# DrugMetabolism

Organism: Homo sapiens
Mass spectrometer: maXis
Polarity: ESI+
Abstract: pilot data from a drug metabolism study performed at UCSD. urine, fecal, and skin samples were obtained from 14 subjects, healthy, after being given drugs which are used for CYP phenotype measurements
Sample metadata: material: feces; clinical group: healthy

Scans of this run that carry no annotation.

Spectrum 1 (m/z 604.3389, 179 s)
M/Z	Abund
102.0506	0.123
178.0817	0.093
180.1003	0.080
221.1385	0.132
226.1026	0.078
281.0473	0.073
294.1512	0.125
337.1037	0.214
338.1104	0.082
395.1708	0.086
466.2272	0.123
493.8622	0.084
594.8415	0.089
604.3384	1.000

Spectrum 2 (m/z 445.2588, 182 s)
M/Z	Abund
233.0813	0.079
289.1469	0.071
302.1793	0.059
322.1257	0.077
326.1768	0.061
343.1942	0.080
346.1918	0.053
403.2090	0.071
418.4617	0.059
426.2852	0.059
428.3245	0.146
430.3330	1.000
431.3307	0.084
445.2551	0.135

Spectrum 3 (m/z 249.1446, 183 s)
M/Z	Abund
157.1262	0.043
159.0246	0.083
173.0406	0.048
179.0030	0.088
195.1486	0.055
197.9969	0.053
204.2300	0.065
215.0186	0.050
225.0530	0.090
226.9611	0.040
249.1464	1.000

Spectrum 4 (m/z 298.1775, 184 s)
M/Z	Abund
83.0814	0.183
126.0866	1.000
127.0886	0.173
152.0692	0.039
166.0833	0.104
198.1165	0.079
211.1177	0.104
212.1292	0.082
225.1443	0.092
227.1497	0.042
263.1041	0.041
268.1666	0.140
272.1440	0.060
298.1762	0.496

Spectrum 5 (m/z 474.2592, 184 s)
M/Z	Abund
131.0673	0.058
133.0829	0.053
180.0999	1.000
181.1032	0.156
293.1854	0.069
305.1836	0.197
317.1693	0.056
326.1555	0.117
326.6583	0.166
351.0517	0.058
363.1877	0.055
383.1775	0.056
472.2579	0.056
474.2585	0.366

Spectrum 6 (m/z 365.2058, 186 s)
M/Z	Abund
163.0709	0.302
171.1098	0.206
178.0796	0.213
180.1041	0.257
220.0911	0.243
221.0966	0.228
233.1327	0.346
240.1199	0.743
241.1219	0.294
247.1377	0.235
281.0735	0.346
294.0449	0.250
337.1603	0.213
365.2012	1.000

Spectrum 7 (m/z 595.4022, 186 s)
M/Z	Abund
166.0840	0.053
180.0982	0.021
300.1778	0.031
344.1693	0.031
345.1807	0.237
346.1871	0.040
470.2646	1.000
471.2685	0.253
472.2672	0.038
593.2300	0.025
593.3250	0.072

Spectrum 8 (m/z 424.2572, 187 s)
M/Z	Abund
126.0871	0.072
133.0747	0.058
144.0691	0.053
150.0877	0.045
168.0965	0.045
195.1154	0.058
248.1380	0.048
271.1383	0.050
299.1781	0.385
300.1724	0.093
365.1503	0.070
401.1957	0.047
414.0675	0.051
424.2621	1.000

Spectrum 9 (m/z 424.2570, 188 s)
M/Z	Abund
180.1112	0.061
218.1198	0.057
239.1587	0.059
299.1762	0.404
300.1763	0.075
328.1581	0.066
363.3708	0.054
367.1724	0.054
391.2345	0.076
399.0955	0.059
408.1486	0.061
422.1259	0.073
422.1929	0.083
424.2582	1.000

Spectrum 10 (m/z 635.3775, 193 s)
M/Z	Abund
281.0977	0.066
293.1116	0.073
329.1818	1.000
330.1814	0.227
337.1104	0.101
448.1722	0.060
448.2301	0.080
468.2453	0.167
518.3002	0.060
533.2215	0.064
589.2995	0.071
615.2809	0.211
632.3120	0.110
633.2994	0.101

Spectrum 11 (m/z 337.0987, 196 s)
M/Z	Abund
104.0272	0.053
180.0991	0.096
186.1340	0.053
207.1391	0.071
208.1817	0.058
233.1040	0.114
263.0437	0.098
269.0339	0.053
274.1452	0.071
288.0729	0.063
316.2167	0.053
334.2268	0.058
335.1826	1.000
335.2278	0.129

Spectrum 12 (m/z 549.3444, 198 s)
M/Z	Abund
180.1075	0.035
241.1641	0.036
299.1723	0.265
300.1836	0.549
301.1881	0.122
302.2193	0.027
337.1034	0.192
338.1053	0.046
424.2563	0.105
425.2672	0.308
426.2749	0.116
547.3079	0.026
547.3718	0.028
549.3450	1.000

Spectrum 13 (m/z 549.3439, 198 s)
M/Z	Abund
233.0747	0.011
241.1731	0.011
285.1577	0.012
299.1737	0.175
300.1824	0.271
301.1855	0.091
337.1042	0.059
338.1082	0.023
424.2611	0.060
425.2671	0.128
426.2693	0.035
427.2699	0.013
547.3224	0.011
549.3437	1.000

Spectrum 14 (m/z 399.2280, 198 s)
M/Z	Abund
107.0488	0.156
149.0565	0.227
150.0913	0.071
168.0979	0.570
169.1040	0.077
274.1435	0.268
275.1423	0.093
275.1812	0.197
293.1857	1.000
294.1841	0.150
319.0452	0.071
338.1086	0.077
339.0464	0.065
399.2324	0.625

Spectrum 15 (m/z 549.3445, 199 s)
M/Z	Abund
233.0783	0.016
299.1748	0.186
300.1810	0.238
301.1841	0.074
321.1862	0.015
337.1051	0.131
338.1041	0.039
412.2736	0.015
424.2588	0.060
425.2667	0.125
426.2715	0.063
547.3542	0.027
547.7866	0.017
549.3424	1.000

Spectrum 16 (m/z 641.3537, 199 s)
M/Z	Abund
180.0995	1.000
181.1034	0.124
199.1529	0.073
217.1138	0.086
218.1219	0.108
305.1860	0.261
349.1745	0.776
350.1859	0.091
354.1788	0.093
379.0662	0.095
465.2763	0.071
518.5180	0.084
625.2234	0.104
641.3464	0.201

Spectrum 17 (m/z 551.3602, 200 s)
M/Z	Abund
261.1035	0.101
299.1759	0.128
300.1816	0.265
301.1909	0.249
337.0998	0.081
338.1013	0.075
424.2584	0.116
425.2698	0.080
426.2787	0.405
427.2839	0.095
549.2440	0.081
549.2880	0.076
549.3470	0.425
551.3585	1.000

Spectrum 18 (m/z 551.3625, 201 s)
M/Z	Abund
180.1017	0.553
255.1992	0.424
258.0951	0.435
283.1555	0.435
299.1725	0.883
301.1902	0.847
312.2276	0.424
313.0923	0.388
332.0654	0.400
367.1223	0.530
385.0974	0.459
426.2773	0.977
460.0430	0.412
549.3559	1.000

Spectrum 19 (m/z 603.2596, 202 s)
M/Z	Abund
166.0985	0.047
193.1257	0.044
203.0659	0.044
261.1140	0.225
296.0889	0.040
301.1551	0.043
365.1379	1.000
366.1382	0.235
367.1070	0.042
367.1434	0.056
369.1950	0.120
387.2122	0.171
464.1494	0.042
468.2159	0.044

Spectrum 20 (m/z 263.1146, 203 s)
M/Z	Abund
81.0644	0.033
97.0590	0.059
135.1107	0.029
181.1214	0.021
221.0203	0.023
247.1242	0.031
261.1083	1.000
261.1494	0.049
261.2084	0.021
263.1122	0.338

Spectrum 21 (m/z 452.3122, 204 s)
M/Z	Abund
120.0814	0.078
191.0735	0.087
197.0046	0.084
215.9980	0.145
253.2137	0.105
261.1177	0.099
310.2115	0.087
361.2801	0.084
389.6655	0.084
407.2927	0.102
416.2391	0.114
449.5509	0.096
450.2536	0.133
452.3084	1.000

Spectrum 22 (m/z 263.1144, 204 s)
M/Z	Abund
261.1081	1.000
263.1129	0.269

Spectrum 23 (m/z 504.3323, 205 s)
M/Z	Abund
199.1050	0.057
261.1068	0.773
262.1093	0.567
263.1169	1.000
264.1134	0.155
265.1285	0.049
273.2183	0.066
273.2398	0.052
415.2777	0.060
425.7027	0.053
444.3109	0.349
445.3220	0.075
457.3129	0.062
504.3359	0.375

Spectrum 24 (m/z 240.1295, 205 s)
M/Z	Abund
105.0286	0.209
117.0862	0.114
123.0397	0.033
163.0726	1.000
164.0764	0.106
165.0794	0.030

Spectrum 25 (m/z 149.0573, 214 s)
M/Z	Abund
88.9483	0.110
89.0527	0.050
105.0260	0.079
132.9666	0.063
149.0571	1.000

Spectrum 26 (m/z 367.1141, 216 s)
M/Z	Abund
136.0453	0.030
180.9873	0.058
193.1330	0.036
198.9961	0.041
224.1391	0.044
227.1167	0.039
242.1122	0.031
266.0847	0.030
277.2320	0.062
301.1235	0.055
305.6775	0.034
339.3813	0.041
365.1360	1.000
367.1173	0.287

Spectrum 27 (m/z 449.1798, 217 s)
M/Z	Abund
105.0302	0.054
180.1026	0.049
231.0735	0.066
249.0560	0.052
281.1115	0.055
288.1653	0.047
349.2281	0.052
351.1308	0.057
373.1394	0.059
389.0095	0.054
407.0560	0.075
411.2425	0.139
447.2626	0.137
449.1760	1.000

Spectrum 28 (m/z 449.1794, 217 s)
M/Z	Abund
186.0867	0.076
197.1390	0.071
211.0770	0.081
227.1876	0.086
250.9530	0.071
267.0554	0.076
281.0974	0.071
291.1741	0.074
391.0885	0.094
393.2179	0.071
411.2908	0.104
429.2929	0.071
447.2630	0.120
449.1784	1.000

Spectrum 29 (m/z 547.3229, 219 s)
M/Z	Abund
99.9892	0.081
168.1009	0.076
255.1465	0.212
256.0947	0.074
276.1197	0.074
283.1660	0.086
332.1692	0.100
337.1078	0.388
422.2453	0.450
423.2514	0.269
439.0027	0.076
545.2931	0.100
545.3309	0.093
547.3215	1.000

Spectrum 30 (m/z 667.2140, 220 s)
M/Z	Abund
133.0839	0.046
337.1078	0.321
338.1106	0.052
353.1014	1.000
354.0988	0.162
355.1115	0.052
398.0202	0.042
400.2283	0.046
468.5644	0.086
498.3421	0.042
500.5816	0.048
509.5919	0.046
586.1151	0.056
664.4807	0.043
